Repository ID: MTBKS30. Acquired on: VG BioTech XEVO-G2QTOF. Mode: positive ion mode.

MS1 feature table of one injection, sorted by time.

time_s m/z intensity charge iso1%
254 582.211 7.3e2 - -
254 620.249 1.1e3 - -
254 835.282 4.9e2 - -
254 553.113 6.5e2 - -
254 834.266 1.0e3 - -
254 451.116 1.0e3 - -
254 630.205 7.5e2 1 31
254 634.227 5.4e2 - -
254 621.252 4.7e2 - -
254 610.191 4.4e2 - -
254 637.250 1.1e3 - -
254 638.244 4.7e2 - -
255 620.256 1.4e3 - -
255 648.209 7.9e2 1 52
255 175.147 5.7e2 - -
255 301.035 8.3e2 - -
255 666.216 5.5e2 - -
255 604.251 4.5e2 - -
255 371.203 8.8e2 - -
255 620.241 8.1e2 - -
255 648.227 5.8e2 - -
255 553.101 5.1e2 - -
255 304.057 4.8e2 - -
255 451.104 4.6e2 - -
255 137.095 4.2e2 - -
256 552.122 7.9e2 - -
256 652.245 6.6e2 - -
256 473.199 8.4e2 - -
256 207.065 4.4e2 - -
256 455.192 5.5e2 - -
256 313.126 4.6e2 - -
256 695.292 5.2e2 - -
256 579.192 7.0e2 - -
256 618.241 6.2e2 - -
256 225.149 1.1e3 1 19
256 707.232 4.6e2 - -
257 193.158 7.8e2 - -
257 450.126 6.8e2 - -
257 416.265 5.9e2 - -
257 465.194 5.7e2 - -
257 236.139 5.1e2 - -
257 287.061 4.9e2 - -
257 579.178 7.6e2 - -
257 130.065 6.7e2 - -
257 706.243 5.8e2 - -
257 274.088 5.0e2 - -
257 163.035 4.4e2 - -
257 666.217 8.5e2 - -
257 741.406 7.4e2 - -
257 188.071 5.4e2 - -
257 723.296 8.4e2 - -
257 511.195 8.6e2 - -
257 420.683 4.9e2 - -
257 705.256 5.3e2 - -
258 287.057 6.6e2 - -
258 483.217 5.2e2 - -
258 723.289 1.1e3 - -
258 610.177 5.6e2 1 59
258 236.143 1.1e3 - -
258 723.275 7.0e2 - -
258 494.190 1.0e3 1 31
258 666.204 8.5e2 - -
258 579.194 1.4e3 1 33
258 858.374 6.9e2 - -
258 668.235 4.8e2 - -
258 499.147 4.6e2 - -
258 501.252 4.5e2 - -
258 292.103 4.2e2 - -
259 636.255 5.6e2 1 41
259 785.209 8.9e2 - -
259 841.354 7.2e2 1 42
259 637.156 6.4e2 - -
259 177.054 6.1e2 - -
259 529.201 4.4e2 - -
259 303.051 5.6e2 1 32
259 579.188 1.1e3 - -
259 636.248 6.2e2 - -
259 785.178 6.0e2 1 72
259 251.127 5.2e2 - -
259 205.087 1.2e3 - -
259 265.107 9.7e2 - -
259 652.241 7.8e2 - -
259 235.097 4.6e2 - -
260 402.160 5.3e2 - -
260 655.168 8.1e2 - -
260 668.223 1.0e3 - -
260 287.054 7.1e2 - -
260 417.159 5.1e2 - -
260 620.219 4.6e2 - -
260 785.194 8.5e2 - -
260 637.156 6.6e2 - -
260 581.209 5.5e2 - -
260 651.230 1.1e3 - -
260 652.228 8.9e2 - -
260 485.210 7.9e2 - -
260 207.138 9.4e2 - -
260 566.146 5.4e2 - -
260 579.396 4.5e2 - -
260 566.159 7.5e2 1 29
261 668.230 6.5e2 - -
261 192.150 5.5e2 - -
261 620.250 4.5e2 - -
261 566.151 7.7e2 - -
261 648.211 1.1e3 - -
261 673.244 4.9e2 - -
261 485.205 8.7e2 - -
261 149.132 6.3e2 - -
261 595.201 4.3e2 - -
261 533.255 6.1e2 - -
262 649.212 4.7e2 - -
262 595.185 4.3e2 - -
262 620.250 5.4e2 - -
262 137.096 1.4e3 - -
262 563.199 7.7e2 - -
262 405.130 6.8e2 1 42
262 173.153 5.7e2 - -
262 416.263 1.3e3 - -
262 288.061 9.1e2 - -
262 134.103 5.9e2 - -
262 551.102 5.8e2 1 28
262 173.132 5.4e2 - -
262 563.190 7.7e2 1 34
262 514.287 5.8e2 - -
262 291.100 4.5e2 - -
262 225.146 4.3e2 - -
263 648.195 4.4e2 - -
263 303.050 7.2e2 1 25
263 342.132 5.6e2 - -
263 535.209 7.4e2 - -
263 314.139 4.5e2 - -
263 450.112 1.4e3 - -
263 288.057 9.8e2 - -
263 563.198 6.7e2 - -
263 775.286 5.6e2 - -
263 706.220 4.2e2 - -
263 579.192 7.3e2 - -
264 834.285 6.1e2 - -
264 579.200 4.5e2 1 33
264 705.235 7.2e2 - -
264 582.206 6.4e2 - -
264 375.230 4.6e2 - -
264 192.149 8.2e2 - -
264 303.046 5.0e2 - -
264 705.226 4.6e2 - -
264 269.138 4.3e2 - -
264 565.164 5.7e2 - -
264 375.239 8.5e2 - -
264 834.283 9.2e2 1 48
264 780.331 5.0e2 - -
265 662.235 6.0e2 - -
265 448.210 4.3e2 - -
265 606.277 5.7e2 - -
265 775.276 4.4e2 1 54
265 578.283 5.2e2 - -
265 835.267 7.0e2 - -
265 596.167 7.4e2 - -
265 149.132 5.6e2 - -
265 605.259 5.0e2 - -
266 372.204 6.2e2 - -
266 581.208 5.0e2 - -
266 604.270 8.0e2 - -
266 410.151 5.0e2 - -
266 151.111 1.1e3 - -
266 111.019 5.1e2 - -
266 606.266 5.9e2 - -
266 411.164 5.1e2 - -
266 604.259 1.4e3 - -
266 479.119 1.2e3 - -
266 450.113 5.9e2 - -
266 834.285 8.9e2 - -
266 835.271 7.8e2 - -
266 173.133 5.8e2 - -
266 652.224 5.4e2 - -
266 639.192 4.6e2 - -
266 163.147 9.5e2 - -
266 410.169 8.5e2 - -
266 1354.459 5.6e2 - -
266 372.217 5.4e2 - -
267 173.128 4.9e2 - -
267 690.219 1.3e3 - -
267 691.230 5.3e2 - -
267 593.169 4.8e2 - -
267 609.161 6.3e2 - -
267 372.211 6.2e2 - -
267 1354.436 5.4e2 - -
267 110.019 4.7e2 - -
267 835.282 7.0e2 - -
267 652.232 4.5e2 - -
268 130.966 4.8e2 - -
268 583.218 7.4e2 - -
268 293.631 4.5e2 - -
268 449.098 1.1e3 - -
268 535.108 1.1e3 - -
268 586.257 5.5e2 - -
269 605.261 7.4e2 - -
269 835.271 7.2e2 1 48
269 677.239 6.9e2 - -
269 588.256 5.0e2 - -
269 294.635 6.6e2 - -
269 219.119 6.6e2 2 24
